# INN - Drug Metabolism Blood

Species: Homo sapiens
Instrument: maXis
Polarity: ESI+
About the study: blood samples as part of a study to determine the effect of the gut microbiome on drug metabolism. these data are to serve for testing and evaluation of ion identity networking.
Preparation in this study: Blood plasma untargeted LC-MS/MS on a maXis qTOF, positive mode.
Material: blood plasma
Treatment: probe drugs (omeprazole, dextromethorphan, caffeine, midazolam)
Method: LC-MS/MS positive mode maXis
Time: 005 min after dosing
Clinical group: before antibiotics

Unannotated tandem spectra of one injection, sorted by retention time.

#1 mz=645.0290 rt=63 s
ions <- data.frame(mz = c(218.026, 332.020, 360.433, 434.949, 513.924, 524.867, 539.041, 643.241),
  intensity = c(49, 47, 77, 51, 100, 40, 70, 60))

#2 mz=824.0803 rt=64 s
ions <- data.frame(mz = c(120.987, 203.056, 419.005, 612.378, 615.810, 644.008, 644.985, 645.023, 655.850, 670.995),
  intensity = c(10, 20, 7, 7, 7, 100, 8, 9, 11, 7))

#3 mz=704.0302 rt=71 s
ions <- data.frame(mz = c(82.987, 127.036, 158.971, 498.949, 592.817, 614.891, 629.223, 644.007, 645.015, 666.860),
  intensity = c(9, 9, 9, 7, 7, 10, 9, 100, 20, 8))

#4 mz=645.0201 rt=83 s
ions <- data.frame(mz = c(198.897, 249.061, 311.026, 401.946, 435.020, 445.159, 496.883, 565.313, 619.902, 645.016),
  intensity = c(39, 100, 39, 52, 55, 55, 80, 84, 45, 38))

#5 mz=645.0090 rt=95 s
ions <- data.frame(mz = c(266.891, 412.042, 526.722, 528.862, 544.834, 553.785, 587.913, 623.899, 645.012),
  intensity = c(30, 36, 14, 18, 22, 30, 27, 14, 100))

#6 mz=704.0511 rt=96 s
ions <- data.frame(mz = c(312.112, 504.126, 549.016, 607.047, 623.881, 640.814, 642.730, 644.018, 645.013, 646.003),
  intensity = c(8, 7, 7, 7, 8, 8, 7, 100, 32, 11))

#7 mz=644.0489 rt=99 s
ions <- data.frame(mz = c(135.003, 424.067, 438.847, 456.979, 488.820, 542.817, 579.863, 602.024, 629.766),
  intensity = c(76, 37, 61, 67, 70, 41, 52, 72, 100))

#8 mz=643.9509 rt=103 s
ions <- data.frame(mz = c(304.903, 357.890, 360.819, 374.051, 456.840, 462.970, 502.962, 554.789),
  intensity = c(74, 76, 45, 66, 55, 74, 90, 100))

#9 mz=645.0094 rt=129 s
ions <- data.frame(mz = c(173.093, 203.049, 216.930, 286.990, 357.984, 366.923, 473.919, 511.827, 533.909, 645.004),
  intensity = c(50, 43, 46, 50, 47, 42, 53, 49, 67, 100))

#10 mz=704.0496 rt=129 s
ions <- data.frame(mz = c(86.097, 175.040, 518.788, 539.856, 554.735, 596.900, 607.366, 644.012, 645.030, 701.424),
  intensity = c(12, 9, 9, 10, 10, 11, 9, 100, 11, 10))

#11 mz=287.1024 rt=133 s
ions <- data.frame(mz = c(151.049, 153.033, 169.060, 225.080, 235.056, 250.050, 265.976, 270.081, 287.104),
  intensity = c(4, 7, 7, 8, 9, 6, 7, 16, 100))

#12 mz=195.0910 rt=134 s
ions <- data.frame(mz = c(138.066, 192.989, 195.088),
  intensity = c(15, 4, 100))

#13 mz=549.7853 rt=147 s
ions <- data.frame(mz = c(110.072, 169.083, 306.116, 347.178, 347.996, 426.882, 445.910, 472.736, 502.950, 549.790),
  intensity = c(10, 10, 18, 14, 11, 10, 10, 11, 10, 100))

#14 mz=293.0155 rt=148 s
ions <- data.frame(mz = c(114.052, 123.122, 132.066, 160.065, 193.138, 265.075, 287.090, 293.018),
  intensity = c(8, 10, 6, 19, 7, 7, 5, 100))

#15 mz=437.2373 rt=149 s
ions <- data.frame(mz = c(136.095, 164.928, 209.117, 253.981, 337.873, 344.997, 348.990, 361.675, 426.668, 437.239),
  intensity = c(8, 12, 9, 9, 9, 12, 13, 11, 9, 100))

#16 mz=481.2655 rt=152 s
ions <- data.frame(mz = c(123.117, 221.109, 260.139, 288.926, 349.969, 371.162, 386.980, 403.168, 437.895, 481.265),
  intensity = c(8, 9, 10, 15, 11, 9, 9, 8, 8, 100))

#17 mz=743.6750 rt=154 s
ions <- data.frame(mz = c(240.137, 504.776, 644.019, 680.347, 680.847, 737.353, 737.665, 737.997, 740.281, 743.674),
  intensity = c(16, 7, 8, 16, 10, 8, 15, 12, 14, 100))

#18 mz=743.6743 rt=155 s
ions <- data.frame(mz = c(578.301, 680.361, 680.847, 732.977, 733.025, 737.673, 737.975, 738.333, 740.280, 743.674),
  intensity = c(12, 22, 26, 9, 9, 19, 12, 34, 10, 100))

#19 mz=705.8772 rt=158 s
ions <- data.frame(mz = c(189.096, 284.911, 356.203, 639.322, 644.006, 645.009, 684.843, 695.880, 699.575, 704.366),
  intensity = c(10, 17, 12, 12, 100, 11, 11, 12, 15, 13))

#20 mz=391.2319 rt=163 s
ions <- data.frame(mz = c(168.937, 183.957, 197.025, 221.081, 222.837, 242.107, 253.994, 284.852, 351.090, 391.232),
  intensity = c(6, 6, 7, 8, 6, 7, 11, 13, 6, 100))

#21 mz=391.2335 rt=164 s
ions <- data.frame(mz = c(132.989, 160.991, 257.841, 262.996, 285.183, 288.966, 294.931, 306.883, 372.080, 391.231),
  intensity = c(9, 5, 7, 9, 5, 10, 8, 8, 5, 100))

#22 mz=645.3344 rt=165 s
ions <- data.frame(mz = c(216.099, 328.707, 329.779, 383.776, 419.043, 451.837, 508.343, 531.276, 642.332, 643.763),
  intensity = c(80, 68, 66, 60, 60, 66, 68, 78, 100, 84))

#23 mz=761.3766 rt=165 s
ions <- data.frame(mz = c(155.044, 309.121, 337.148, 434.206, 435.206, 438.998, 569.821, 613.482, 658.804, 684.919),
  intensity = c(10, 9, 9, 100, 19, 9, 9, 9, 12, 9))

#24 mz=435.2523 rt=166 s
ions <- data.frame(mz = c(163.005, 174.967, 224.971, 282.926, 346.948, 389.988, 393.166, 433.257, 433.296, 435.258),
  intensity = c(14, 11, 9, 12, 10, 11, 12, 12, 11, 100))

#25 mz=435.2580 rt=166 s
ions <- data.frame(mz = c(132.984, 197.061, 240.919, 251.808, 284.061, 335.731, 351.084, 373.221, 417.205, 435.261),
  intensity = c(7, 7, 7, 14, 8, 7, 9, 6, 11, 100))

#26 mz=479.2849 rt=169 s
ions <- data.frame(mz = c(205.019, 271.173, 356.934, 397.704, 397.947, 435.812, 436.007, 446.093, 452.960, 479.285),
  intensity = c(7, 6, 8, 7, 7, 7, 7, 8, 7, 100))

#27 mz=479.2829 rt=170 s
ions <- data.frame(mz = c(110.075, 131.071, 135.923, 159.086, 198.908, 264.967, 384.793, 407.082, 477.279, 479.284),
  intensity = c(8, 5, 6, 4, 4, 5, 5, 6, 6, 100))

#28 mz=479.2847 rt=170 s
ions <- data.frame(mz = c(208.959, 228.123, 283.173, 329.928, 389.965, 414.922, 418.369, 437.424, 457.755, 479.288),
  intensity = c(7, 11, 7, 12, 7, 6, 7, 9, 7, 100))

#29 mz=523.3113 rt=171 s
ions <- data.frame(mz = c(232.985, 269.150, 344.185, 345.154, 398.968, 417.976, 429.986, 446.904, 495.655, 523.315),
  intensity = c(10, 10, 12, 11, 11, 9, 10, 9, 10, 100))

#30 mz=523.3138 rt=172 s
ions <- data.frame(mz = c(168.065, 210.136, 213.161, 288.848, 347.892, 394.863, 410.938, 418.390, 442.971, 523.308),
  intensity = c(7, 9, 8, 7, 9, 8, 7, 7, 6, 100))
